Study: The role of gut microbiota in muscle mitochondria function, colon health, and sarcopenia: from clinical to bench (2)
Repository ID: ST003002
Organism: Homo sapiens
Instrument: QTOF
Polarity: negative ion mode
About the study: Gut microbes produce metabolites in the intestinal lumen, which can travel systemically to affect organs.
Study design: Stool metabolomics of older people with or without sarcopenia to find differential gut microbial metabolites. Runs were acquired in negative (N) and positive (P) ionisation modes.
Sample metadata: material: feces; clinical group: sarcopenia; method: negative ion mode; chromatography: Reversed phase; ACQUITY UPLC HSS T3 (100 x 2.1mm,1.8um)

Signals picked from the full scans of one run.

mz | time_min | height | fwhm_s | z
343.037 | 0.68 | 1.9e4 | 1 | 1
249.978 | 0.68 | 6.9e3 | 2 | 1
189.957 | 0.68 | 4.4e3 | 2 | -
146.966 | 0.68 | 2.7e3 | 2 | -
301.026 | 0.68 | 2.0e3 | 2 | 1
61.989 | 0.68 | 1.8e3 | 4 | -
145.098 | 0.70 | 5.5e3 | 4 | 1
287.110 | 0.70 | 1.8e3 | 4 | -
143.991 | 0.70 | 2.3e3 | 3 | -
141.017 | 0.71 | 2.5e4 | 3 | 1
283.028 | 0.71 | 1.3e4 | 3 | 1
156.991 | 0.71 | 7.0e3 | 3 | -
381.005 | 0.71 | 4.5e3 | 3 | 1
365.031 | 0.71 | 3.2e3 | 3 | 1
463.008 | 0.71 | 2.9e3 | 2 | 1
478.982 | 0.71 | 2.7e3 | 3 | 1
396.979 | 0.71 | 2.4e3 | 3 | 1
201.026 | 0.72 | 7.7e4 | 3 | 1
96.961 | 0.72 | 2.1e4 | 3 | -
299.003 | 0.72 | 5.4e3 | 3 | 1
157.035 | 0.72 | 2.4e3 | 4 | -
79.958 | 0.73 | 3.9e3 | 3 | -
132.031 | 0.74 | 4.5e3 | 3 | -
357.060 | 0.74 | 2.2e3 | 2 | -
78.960 | 0.74 | 8.5e3 | 3 | -
243.018 | 0.74 | 3.2e3 | 2 | -
242.034 | 0.74 | 3.1e3 | 2 | -
213.008 | 0.74 | 2.8e3 | 2 | -
227.024 | 0.75 | 9.6e4 | 2 | -
146.046 | 0.75 | 2.2e4 | 3 | 1
215.032 | 0.75 | 9.7e3 | 2 | 1
197.013 | 0.75 | 9.4e3 | 2 | 1
80.966 | 0.75 | 5.4e3 | 3 | -
102.056 | 0.75 | 4.6e3 | 3 | -
176.981 | 0.75 | 3.2e3 | 2 | -
185.022 | 0.75 | 2.8e3 | 3 | -
217.003 | 0.77 | 1.4e4 | 3 | 1
88.041 | 0.77 | 4.1e3 | 7 | -
131.082 | 0.77 | 2.5e3 | 5 | -
174.088 | 0.77 | 2.1e3 | 4 | -
